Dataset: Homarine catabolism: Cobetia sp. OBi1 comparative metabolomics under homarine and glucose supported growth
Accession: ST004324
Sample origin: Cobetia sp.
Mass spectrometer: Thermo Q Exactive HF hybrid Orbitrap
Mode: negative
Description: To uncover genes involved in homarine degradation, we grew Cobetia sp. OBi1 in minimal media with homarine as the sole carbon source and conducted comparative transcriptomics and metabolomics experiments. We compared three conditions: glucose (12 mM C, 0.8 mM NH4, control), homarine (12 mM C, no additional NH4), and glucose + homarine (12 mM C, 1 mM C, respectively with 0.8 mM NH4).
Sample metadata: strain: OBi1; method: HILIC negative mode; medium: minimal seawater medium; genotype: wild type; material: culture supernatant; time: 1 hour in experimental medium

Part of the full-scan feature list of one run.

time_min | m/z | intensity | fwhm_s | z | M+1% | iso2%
3.09 | 139.022 | 6.7e4 | 35 | - | - | -
3.09 | 253.087 | 6.6e4 | 7 | - | - | -
3.09 | 99.008 | 5.9e4 | 9 | - | - | -
3.10 | 155.071 | 1.2e5 | 13 | - | - | -
3.10 | 132.074 | 7.9e4 | 24 | - | - | -
3.10 | 119.061 | 7.2e4 | 7 | - | - | -
3.12 | 136.040 | 7.6e4 | 26 | - | - | -
3.13 | 225.982 | 1.6e5 | 18 | - | - | -
3.13 | 195.906 | 5.5e4 | 18 | - | - | -
3.15 | 173.986 | 3.7e5 | 11 | - | - | -
3.15 | 200.002 | 2.7e5 | 48 | - | - | -
3.16 | 71.013 | 7.7e4 | 43 | - | - | -
3.16 | 187.051 | 7.0e4 | 47 | - | - | -
3.18 | 230.013 | 8.6e4 | 20 | - | - | -
3.18 | 216.998 | 5.9e4 | 19 | - | - | -
3.20 | 129.030 | 5.8e4 | 18 | - | - | -
3.21 | 163.007 | 1.2e5 | 29 | - | - | -
3.23 | 61.001 | 2.1e5 | 6 | - | - | -
3.23 | 299.093 | 7.5e4 | 28 | - | - | -
3.24 | 227.583 | 9.6e4 | 48 | - | - | -
3.24 | 281.249 | 8.0e4 | 9 | - | - | -
3.29 | 88.039 | 1.0e5 | 35 | - | - | -
3.29 | 74.024 | 6.8e4 | 7 | - | - | -
3.29 | 413.054 | 6.3e4 | 12 | - | - | -
3.29 | 275.048 | 6.1e4 | 16 | - | - | -
3.29 | 170.997 | 6.1e4 | 6 | - | - | -
3.30 | 169.976 | 8.6e4 | 21 | - | - | -
3.30 | 336.899 | 7.3e4 | 19 | - | - | -
3.30 | 238.128 | 6.1e4 | 19 | - | - | -
3.32 | 201.023 | 2.0e5 | 18 | - | - | -
3.33 | 143.071 | 6.4e4 | 15 | - | - | -
3.35 | 94.029 | 3.7e5 | 7 | - | - | -
3.35 | 120.045 | 6.1e4 | 5 | - | - | -
3.35 | 135.035 | 5.3e4 | 8 | - | - | -
3.36 | 209.999 | 2.0e5 | 22 | - | - | -
3.36 | 258.922 | 8.7e4 | 76 | - | - | -
3.38 | 255.088 | 5.9e4 | 7 | - | - | -
3.38 | 185.083 | 5.7e4 | 9 | - | - | -
3.39 | 175.025 | 5.4e4 | 7 | - | - | -
3.39 | 195.082 | 5.2e4 | 7 | - | - | -
3.41 | 68.013 | 3.8e5 | 6 | - | - | -
3.41 | 136.051 | 3.7e5 | 4 | - | - | -
3.41 | 110.035 | 2.5e5 | 9 | - | - | -
3.41 | 131.036 | 2.5e5 | 5 | - | - | -
3.41 | 65.997 | 2.4e5 | 4 | - | - | -
3.41 | 159.067 | 2.4e5 | 9 | - | - | -
3.41 | 108.056 | 1.5e5 | 13 | - | - | -
3.41 | 250.003 | 1.4e5 | 10 | - | - | -
3.41 | 108.019 | 9.5e4 | 9 | - | - | -
3.41 | 157.012 | 9.1e4 | 95 | - | - | -
3.41 | 100.003 | 8.9e4 | 19 | - | - | -
3.41 | 162.078 | 8.8e4 | 8 | - | - | -
3.41 | 152.046 | 8.6e4 | 11 | - | - | -
3.41 | 72.992 | 8.1e4 | 63 | - | - | -
3.41 | 161.046 | 7.0e4 | 17 | - | - | -
3.43 | 214.081 | 4.2e5 | 35 | - | - | -
3.43 | 110.975 | 2.0e5 | 15 | - | - | -
3.43 | 103.039 | 1.4e5 | 37 | - | - | -
3.43 | 93.019 | 1.1e5 | 7 | - | - | -
3.43 | 93.008 | 7.5e4 | 12 | - | - | -
3.43 | 283.638 | 7.3e4 | 80 | - | - | -
3.44 | 129.091 | 1.2e5 | 67 | - | - | -
3.44 | 206.163 | 1.1e5 | 107 | - | - | -
3.44 | 157.086 | 8.1e4 | 16 | - | - | -
3.44 | 61.027 | 7.9e4 | 34 | - | - | -
3.44 | 127.990 | 6.6e4 | 18 | - | - | -
3.44 | 119.024 | 5.5e4 | 9 | - | - | -
3.46 | 94.029 | 4.2e5 | 31 | - | - | -
3.46 | 145.040 | 3.8e5 | 23 | - | - | -
3.46 | 112.998 | 1.3e5 | 11 | - | - | -
3.46 | 286.004 | 8.3e4 | 13 | - | - | -
3.46 | 135.035 | 7.3e4 | 21 | - | - | -
3.46 | 200.997 | 5.7e4 | 9 | - | - | -
3.46 | 164.083 | 5.5e4 | 8 | - | - | -
3.47 | 210.060 | 3.5e5 | 19 | - | - | -
3.47 | 248.080 | 2.5e5 | 119 | 2 | 24 | -
3.47 | 114.935 | 2.0e5 | 12 | - | - | -
3.47 | 340.204 | 8.3e4 | 53 | - | - | -
3.47 | 112.040 | 7.1e4 | 19 | - | - | -
3.47 | 170.996 | 7.0e4 | 29 | - | - | -
3.47 | 292.892 | 6.8e4 | 15 | - | - | -
3.47 | 239.095 | 6.1e4 | 22 | - | - | -
3.47 | 155.947 | 5.4e4 | 22 | - | - | -
3.49 | 100.985 | 1.2e5 | 114 | - | - | -
3.49 | 87.008 | 1.1e5 | 61 | - | - | -
3.50 | 115.039 | 4.3e5 | 61 | - | - | -
3.50 | 135.056 | 8.4e4 | 12 | - | - | -
3.50 | 61.036 | 7.2e4 | 13 | - | - | -
3.50 | 183.067 | 5.1e4 | 12 | - | - | -
3.53 | 227.584 | 9.2e4 | 15 | - | - | -
3.55 | 82.953 | 8.2e4 | 18 | - | - | -
3.55 | 283.630 | 6.5e4 | 72 | - | - | -
3.55 | 211.063 | 6.2e4 | 6 | - | - | -
3.55 | 123.027 | 5.5e4 | 6 | - | - | -
3.56 | 113.024 | 1.0e5 | 22 | - | - | -
3.56 | 118.029 | 8.8e4 | 6 | - | - | -
3.56 | 123.485 | 5.2e4 | 11 | - | - | -
3.58 | 242.013 | 1.0e5 | 33 | - | - | -
3.58 | 265.158 | 8.2e4 | 15 | - | - | -
3.58 | 93.020 | 6.2e4 | 6 | - | - | -
3.59 | 61.998 | 2.1e5 | 36 | - | - | -
3.61 | 114.935 | 1.2e5 | 10 | - | - | -
3.61 | 111.937 | 5.5e4 | 13 | - | - | -
3.62 | 114.019 | 4.2e5 | 4 | - | - | -
3.62 | 143.071 | 6.3e4 | 9 | - | - | -
3.64 | 175.062 | 2.1e5 | 12 | - | - | -
3.64 | 177.078 | 2.1e5 | 20 | - | - | -
3.64 | 146.072 | 1.6e5 | 16 | - | - | -
3.64 | 99.019 | 1.6e5 | 21 | - | - | -
3.64 | 161.083 | 1.4e5 | 17 | - | - | -
3.64 | 173.046 | 1.0e5 | 17 | - | - | -
3.64 | 168.050 | 8.9e4 | 27 | - | - | -
3.64 | 164.002 | 5.9e4 | 7 | - | - | -
3.65 | 123.056 | 4.3e5 | 6 | - | - | -
3.65 | 105.045 | 4.2e5 | 9 | - | - | -
3.65 | 82.029 | 3.9e5 | 6 | - | - | -
3.65 | 130.040 | 3.7e5 | 12 | - | - | -
3.65 | 134.035 | 3.5e5 | 6 | - | - | -
3.65 | 171.067 | 3.5e5 | 11 | - | - | -
3.65 | 131.036 | 3.2e5 | 6 | - | - | -
3.65 | 157.051 | 3.1e5 | 7 | - | - | -
3.65 | 159.067 | 3.1e5 | 7 | - | - | -
3.65 | 138.067 | 2.9e5 | 10 | - | - | -
3.65 | 189.078 | 2.1e5 | 7 | - | - | -
3.65 | 256.029 | 1.5e5 | 20 | - | - | -
3.65 | 238.089 | 7.0e4 | 32 | - | - | -
3.67 | 96.056 | 2.3e5 | 6 | - | - | -
3.67 | 188.035 | 1.3e5 | 24 | - | - | -
3.67 | 139.998 | 6.5e4 | 6 | - | - | -
3.67 | 322.070 | 6.4e4 | 10 | - | - | -
3.67 | 79.956 | 6.3e4 | 5 | - | - | -
3.67 | 257.240 | 5.9e4 | 11 | - | - | -
3.69 | 194.076 | 1.3e5 | 53 | - | - | -
3.69 | 292.193 | 1.1e5 | 22 | - | - | -
3.69 | 149.060 | 6.9e4 | 23 | - | - | -
3.69 | 185.154 | 6.2e4 | 15 | - | - | -
3.69 | 275.048 | 5.3e4 | 10 | - | - | -
3.70 | 110.035 | 4.6e5 | 6 | - | - | -
3.70 | 150.067 | 4.6e5 | 6 | - | - | -
3.70 | 81.045 | 4.4e5 | 15 | - | - | -
3.70 | 147.067 | 3.8e5 | 6 | - | - | -
3.70 | 95.024 | 3.7e5 | 6 | - | - | -
3.70 | 66.009 | 3.6e5 | 5 | - | - | -
3.70 | 124.051 | 3.3e5 | 6 | - | - | -
3.70 | 122.035 | 3.1e5 | 11 | - | - | -
3.70 | 186.078 | 2.9e5 | 11 | - | - | -
3.70 | 162.067 | 2.7e5 | 7 | - | - | -
3.70 | 107.024 | 2.5e5 | 8 | - | - | -
3.70 | 173.083 | 2.4e5 | 6 | - | - | -
3.70 | 67.029 | 2.2e5 | 9 | - | - | -
3.70 | 97.040 | 2.2e5 | 6 | - | - | -
3.70 | 144.056 | 1.8e5 | 23 | - | - | -
3.70 | 121.040 | 1.8e5 | 10 | - | - | -
3.70 | 134.072 | 1.7e5 | 17 | - | - | -
3.70 | 187.062 | 1.5e5 | 9 | - | - | -
3.70 | 93.008 | 1.2e5 | 17 | - | - | -
3.70 | 125.035 | 1.1e5 | 31 | - | - | -
3.70 | 111.019 | 9.2e4 | 40 | - | - | -
3.70 | 239.096 | 8.9e4 | 12 | - | - | -
3.70 | 188.093 | 8.5e4 | 23 | - | - | -
3.70 | 339.905 | 6.7e4 | 7 | - | - | -
3.70 | 238.128 | 6.5e4 | 14 | - | - | -
3.72 | 95.975 | 1.4e5 | 54 | - | - | -
3.72 | 114.935 | 1.3e5 | 6 | - | - | -
3.72 | 292.892 | 7.7e4 | 16 | - | - | -
3.72 | 285.271 | 5.4e4 | 25 | - | - | -
3.73 | 214.080 | 3.9e5 | 49 | 1 | 14 | -
3.73 | 194.940 | 1.3e5 | 43 | - | - | -
3.73 | 116.934 | 6.9e4 | 25 | - | - | -
3.75 | 80.011 | 9.1e4 | 21 | - | - | -
3.76 | 239.140 | 1.0e5 | 97 | - | - | -
3.76 | 258.922 | 9.4e4 | 20 | - | - | -
3.76 | 212.017 | 7.7e4 | 9 | - | - | -
3.78 | 145.051 | 4.2e5 | 4 | - | - | -
3.78 | 121.051 | 3.3e5 | 4 | - | - | -
3.78 | 131.036 | 3.3e5 | 5 | - | - | -
3.78 | 105.045 | 3.0e5 | 5 | - | - | -
3.78 | 229.018 | 2.8e5 | 6 | - | - | -
3.78 | 159.067 | 2.3e5 | 4 | - | - | -
3.78 | 150.067 | 2.1e5 | 4 | - | - | -
3.78 | 92.050 | 1.8e5 | 19 | - | - | -
3.78 | 281.249 | 7.5e4 | 22 | - | - | -
3.78 | 165.981 | 6.5e4 | 17 | - | - | -
3.78 | 82.960 | 5.5e4 | 19 | - | - | -
3.78 | 229.993 | 5.3e4 | 12 | - | - | -
3.78 | 161.046 | 5.2e4 | 6 | - | - | -
3.79 | 61.001 | 2.5e5 | 18 | - | - | -
3.79 | 190.503 | 1.3e5 | 29 | - | - | -
3.79 | 114.029 | 9.2e4 | 12 | - | - | -
3.81 | 265.896 | 6.7e4 | 13 | - | - | -
3.81 | 155.946 | 6.5e4 | 17 | - | - | -
3.81 | 265.158 | 6.4e4 | 6 | - | - | -
3.82 | 126.904 | 1.4e5 | 16 | - | - | -
3.82 | 201.510 | 7.3e4 | 37 | - | - | -
3.82 | 474.288 | 5.8e4 | 12 | - | - | -
3.82 | 151.040 | 5.2e4 | 12 | - | - | -
3.84 | 113.035 | 1.7e5 | 8 | - | - | -
3.84 | 489.035 | 1.4e5 | 29 | - | - | -
3.84 | 310.903 | 1.0e5 | 41 | - | - | -
3.85 | 61.017 | 6.3e4 | 10 | - | - | -
3.89 | 239.096 | 6.2e4 | 6 | - | - | -
3.90 | 229.001 | 9.0e4 | 21 | - | - | -
3.92 | 71.013 | 8.9e4 | 36 | - | - | -
3.93 | 214.081 | 3.2e5 | 6 | - | - | -
3.93 | 108.045 | 1.1e5 | 20 | - | - | -
3.93 | 113.024 | 5.5e4 | 4 | - | - | -
3.93 | 143.071 | 5.1e4 | 12 | - | - | -
3.95 | 122.035 | 9.4e4 | 5 | - | - | -
3.95 | 190.073 | 7.8e4 | 7 | - | - | -
3.96 | 339.905 | 7.1e4 | 8 | - | - | -
3.98 | 186.078 | 1.8e5 | 5 | - | - | -
3.98 | 131.036 | 1.6e5 | 12 | - | - | -
3.98 | 147.067 | 1.5e5 | 14 | - | - | -
3.98 | 146.072 | 1.1e5 | 14 | - | - | -
3.98 | 162.067 | 9.5e4 | 9 | - | - | -
3.98 | 161.083 | 7.3e4 | 9 | - | - | -
3.98 | 248.582 | 7.3e4 | 4 | - | - | -
3.98 | 146.035 | 7.2e4 | 7 | - | - | -
3.98 | 200.094 | 7.0e4 | 6 | - | - | -
3.99 | 161.035 | 3.8e5 | 30 | - | - | -
3.99 | 163.062 | 2.9e5 | 12 | - | - | -
3.99 | 145.051 | 2.7e5 | 18 | - | - | -
3.99 | 114.935 | 1.5e5 | 13 | - | - | -
3.99 | 177.078 | 1.2e5 | 11 | - | - | -
3.99 | 135.056 | 7.0e4 | 14 | - | - | -
4.01 | 77.969 | 1.8e5 | 30 | - | - | -
4.01 | 340.204 | 7.7e4 | 14 | - | - | -
4.01 | 224.031 | 5.3e4 | 6 | - | - | -
4.02 | 253.087 | 7.6e4 | 24 | - | - | -
4.02 | 61.017 | 5.9e4 | 6 | - | - | -
4.04 | 313.932 | 1.9e5 | 24 | - | - | -
4.04 | 74.024 | 6.1e4 | 13 | - | - | -
4.05 | 113.035 | 2.2e5 | 19 | - | - | -
4.05 | 61.861 | 1.3e5 | 11 | - | - | -
4.05 | 62.023 | 6.2e4 | 6 | - | - | -
4.07 | 92.024 | 3.9e5 | 6 | - | - | -
4.07 | 136.051 | 2.9e5 | 15 | - | - | -
4.07 | 111.055 | 2.0e5 | 6 | - | - | -
4.07 | 121.040 | 9.6e4 | 14 | - | - | -
4.07 | 299.093 | 8.3e4 | 31 | - | - | -
4.07 | 338.044 | 7.3e4 | 4 | - | - | -
4.10 | 61.978 | 3.5e5 | 6 | - | - | -
4.10 | 62.991 | 2.6e5 | 6 | - | - | -
4.10 | 92.050 | 2.3e5 | 16 | - | - | -
4.10 | 238.089 | 1.1e5 | 5 | - | - | -
4.12 | 227.581 | 1.3e5 | 10 | - | - | -
4.13 | 61.998 | 1.8e5 | 8 | - | - | -
4.15 | 249.977 | 3.4e5 | 193 | - | - | -
4.19 | 118.040 | 4.5e5 | 5 | - | - | -
4.19 | 211.947 | 1.1e5 | 13 | - | - | -
4.21 | 61.001 | 2.9e5 | 23 | - | - | -
4.21 | 227.202 | 2.2e5 | 116 | - | - | -
4.21 | 98.024 | 1.8e5 | 36 | - | - | -
4.21 | 249.971 | 1.4e5 | 14 | - | - | -
4.22 | 261.097 | 2.9e5 | 29 | - | - | -
4.22 | 165.019 | 1.4e5 | 7 | - | - | -
4.22 | 180.094 | 1.3e5 | 9 | - | - | -
4.24 | 96.984 | 2.3e5 | 157 | - | - | -
4.24 | 339.928 | 1.7e5 | 12 | - | - | -
4.24 | 337.331 | 1.2e5 | 5 | - | - | -
4.27 | 61.862 | 4.2e5 | 9 | - | - | -
4.27 | 339.201 | 3.6e5 | 176 | - | - | -
4.35 | 304.086 | 1.7e5 | 16 | - | - | -
4.36 | 120.056 | 3.1e5 | 11 | - | - | -
4.36 | 227.202 | 1.9e5 | 9 | - | - | -
4.38 | 65.013 | 2.2e5 | 12 | - | - | -
4.38 | 475.191 | 1.8e5 | 18 | - | - | -
4.39 | 82.040 | 4.4e5 | 8 | - | - | -
4.41 | 227.578 | 3.0e5 | 22 | - | - | -
4.42 | 339.928 | 2.3e5 | 9 | - | - | -
4.42 | 107.044 | 2.0e5 | 7 | - | - | -
4.45 | 297.154 | 2.9e5 | 119 | - | - | -
4.45 | 62.023 | 2.9e5 | 16 | - | - | -
4.48 | 62.013 | 2.8e5 | 19 | - | - | -
4.48 | 93.034 | 2.6e5 | 13 | - | - | -
4.50 | 210.059 | 3.0e5 | 15 | - | - | -
4.50 | 101.060 | 1.5e5 | 6 | - | - | -
4.51 | 183.037 | 2.6e5 | 31 | - | - | -
4.54 | 115.076 | 1.8e5 | 5 | - | - | -
4.56 | 248.894 | 4.3e5 | 25 | - | - | -
4.56 | 62.032 | 2.6e5 | 8 | - | - | -
4.57 | 123.487 | 2.4e5 | 24 | - | - | -
4.63 | 227.578 | 4.0e5 | 14 | - | - | -
4.63 | 61.001 | 2.4e5 | 28 | - | - | -
4.68 | 134.035 | 2.1e5 | 10 | - | - | -
4.72 | 62.023 | 4.2e5 | 23 | - | - | -
4.72 | 227.202 | 2.9e5 | 13 | - | - | -
4.86 | 62.013 | 3.0e5 | 18 | - | - | -
4.94 | 123.487 | 2.6e5 | 16 | - | - | -
4.97 | 122.024 | 4.5e5 | 39 | - | - | -
4.97 | 339.201 | 3.0e5 | 92 | - | - | -
4.98 | 62.023 | 4.1e5 | 15 | - | - | -
5.04 | 180.094 | 3.7e5 | 16 | - | - | -
5.04 | 62.032 | 3.0e5 | 13 | - | - | -
5.06 | 183.037 | 3.3e5 | 15 | - | - | -
5.06 | 250.892 | 2.4e5 | 6 | - | - | -
5.07 | 171.139 | 2.8e5 | 93 | - | - | -
5.15 | 62.023 | 2.3e5 | 8 | - | - | -
5.15 | 107.043 | 2.2e5 | 8 | - | - | -
5.15 | 300.088 | 1.7e5 | 10 | - | - | -
5.19 | 91.029 | 4.3e5 | 5 | - | - | -
5.19 | 145.051 | 3.4e5 | 7 | - | - | -
5.19 | 61.115 | 2.1e5 | 18 | - | - | -
5.21 | 213.074 | 3.3e5 | 6 | - | - | -
5.21 | 473.284 | 2.0e5 | 17 | - | - | -
5.22 | 215.010 | 2.1e5 | 9 | - | - | -
5.22 | 101.023 | 1.6e5 | 32 | - | - | -
5.24 | 239.088 | 4.2e5 | 54 | - | - | -
5.24 | 154.014 | 3.1e5 | 16 | - | - | -
5.24 | 85.028 | 2.7e5 | 113 | - | - | -
5.24 | 143.107 | 2.3e5 | 88 | - | - | -
5.24 | 249.971 | 1.0e5 | 23 | - | - | -
5.25 | 248.081 | 3.0e5 | 15 | - | - | -
5.25 | 152.035 | 1.4e5 | 12 | - | - | -
5.27 | 117.055 | 3.5e5 | 17 | - | - | -
5.27 | 79.956 | 1.2e5 | 14 | - | - | -
5.28 | 61.001 | 3.0e5 | 25 | - | - | -
5.30 | 133.051 | 3.5e5 | 3 | - | - | -
5.30 | 136.051 | 3.4e5 | 4 | - | - | -
5.30 | 105.045 | 3.3e5 | 4 | - | - | -
5.30 | 163.062 | 3.2e5 | 4 | - | - | -
5.30 | 134.035 | 3.2e5 | 5 | - | - | -
5.30 | 121.051 | 3.1e5 | 11 | - | - | -
5.30 | 110.035 | 3.0e5 | 4 | - | - | -
5.30 | 130.040 | 2.9e5 | 5 | - | - | -
5.30 | 82.029 | 2.8e5 | 15 | - | - | -
5.30 | 68.013 | 2.7e5 | 5 | - | - | -
5.30 | 131.036 | 2.7e5 | 5 | - | - | -
5.30 | 111.055 | 2.7e5 | 4 | - | - | -
5.30 | 150.067 | 2.6e5 | 3 | - | - | -
5.30 | 186.078 | 2.5e5 | 3 | - | - | -
5.30 | 159.067 | 2.4e5 | 5 | - | - | -
5.30 | 148.051 | 2.3e5 | 4 | - | - | -
5.30 | 118.040 | 2.2e5 | 5 | - | - | -
5.30 | 95.024 | 2.1e5 | 14 | - | - | -
5.30 | 124.051 | 2.0e5 | 4 | - | - | -
5.30 | 107.024 | 2.0e5 | 4 | - | - | -
5.30 | 97.040 | 1.7e5 | 5 | - | - | -
5.30 | 173.083 | 1.5e5 | 8 | - | - | -
5.30 | 188.093 | 9.7e4 | 17 | - | - | -
5.30 | 74.024 | 9.2e4 | 49 | - | - | -
5.30 | 199.007 | 8.1e4 | 21 | - | - | -
5.31 | 214.081 | 3.6e5 | 5 | - | - | -
5.31 | 113.035 | 2.4e5 | 93 | - | - | -
5.31 | 183.004 | 7.8e4 | 11 | - | - | -
5.33 | 93.034 | 2.4e5 | 53 | - | - | -
5.33 | 112.998 | 1.4e5 | 27 | - | - | -
5.33 | 212.874 | 9.6e4 | 70 | - | - | -
5.33 | 115.003 | 7.0e4 | 72 | - | - | -
5.35 | 141.001 | 2.6e5 | 30 | - | - | -
5.35 | 154.087 | 1.3e5 | 70 | - | - | -
5.35 | 164.035 | 1.3e5 | 33 | - | - | -
5.35 | 168.050 | 7.7e4 | 17 | - | - | -
5.35 | 238.089 | 7.3e4 | 8 | - | - | -
5.36 | 188.035 | 1.1e5 | 14 | - | - | -
5.36 | 283.638 | 7.2e4 | 104 | - | - | -
5.36 | 68.024 | 6.4e4 | 13 | - | - | -
5.36 | 135.035 | 6.3e4 | 6 | - | - | -
5.38 | 214.080 | 3.7e5 | 31 | - | - | -
5.38 | 109.941 | 8.6e4 | 102 | - | - | -
5.38 | 292.193 | 5.8e4 | 6 | - | - | -
5.39 | 336.328 | 3.8e5 | 80 | - | - | -
5.39 | 92.050 | 2.2e5 | 239 | - | - | -
5.39 | 129.055 | 6.6e4 | 39 | - | - | -
5.39 | 139.938 | 5.8e4 | 13 | - | - | -
5.41 | 158.016 | 7.1e4 | 17 | - | - | -
5.41 | 82.960 | 6.3e4 | 15 | - | - | -
5.41 | 241.218 | 5.5e4 | 8 | - | - | -
5.42 | 172.991 | 2.6e5 | 20 | - | - | -
5.42 | 86.024 | 2.1e5 | 17 | - | - | -
5.45 | 239.140 | 1.2e5 | 145 | - | - | -
5.45 | 122.035 | 1.1e5 | 9 | - | - | -
5.45 | 93.008 | 1.1e5 | 7 | - | - | -
5.45 | 71.013 | 9.5e4 | 29 | - | - | -
5.45 | 238.128 | 6.6e4 | 8 | - | - | -
5.45 | 134.072 | 6.5e4 | 4 | - | - | -
5.45 | 117.091 | 5.5e4 | 17 | - | - | -
5.47 | 284.268 | 3.9e5 | 102 | - | - | -
5.47 | 120.056 | 3.8e5 | 7 | - | - | -
5.47 | 145.051 | 2.9e5 | 8 | - | - | -
5.47 | 105.045 | 2.8e5 | 7 | - | - | -
5.47 | 133.051 | 2.1e5 | 5 | - | - | -
5.47 | 221.155 | 8.8e4 | 103 | - | - | -
5.47 | 129.060 | 8.5e4 | 15 | - | - | -
5.47 | 273.077 | 6.2e4 | 7 | - | - | -
5.48 | 171.067 | 2.8e5 | 5 | - | - | -
5.48 | 118.040 | 2.7e5 | 5 | - | - | -
5.48 | 121.051 | 2.5e5 | 6 | - | - | -
5.48 | 157.051 | 2.1e5 | 5 | - | - | -
5.48 | 147.067 | 1.8e5 | 4 | - | - | -
5.48 | 144.056 | 1.7e5 | 9 | - | - | -
5.48 | 186.078 | 1.5e5 | 7 | - | - | -
5.48 | 497.174 | 1.2e5 | 14 | - | - | -
5.48 | 189.078 | 1.1e5 | 6 | - | - | -
5.48 | 175.062 | 1.1e5 | 7 | - | - | -
5.48 | 115.026 | 8.1e4 | 43 | - | - | -
5.48 | 173.046 | 7.0e4 | 6 | - | - | -
5.48 | 474.287 | 6.2e4 | 17 | - | - | -
5.50 | 165.019 | 1.4e5 | 39 | - | - | -
5.50 | 248.582 | 1.0e5 | 9 | - | - | -
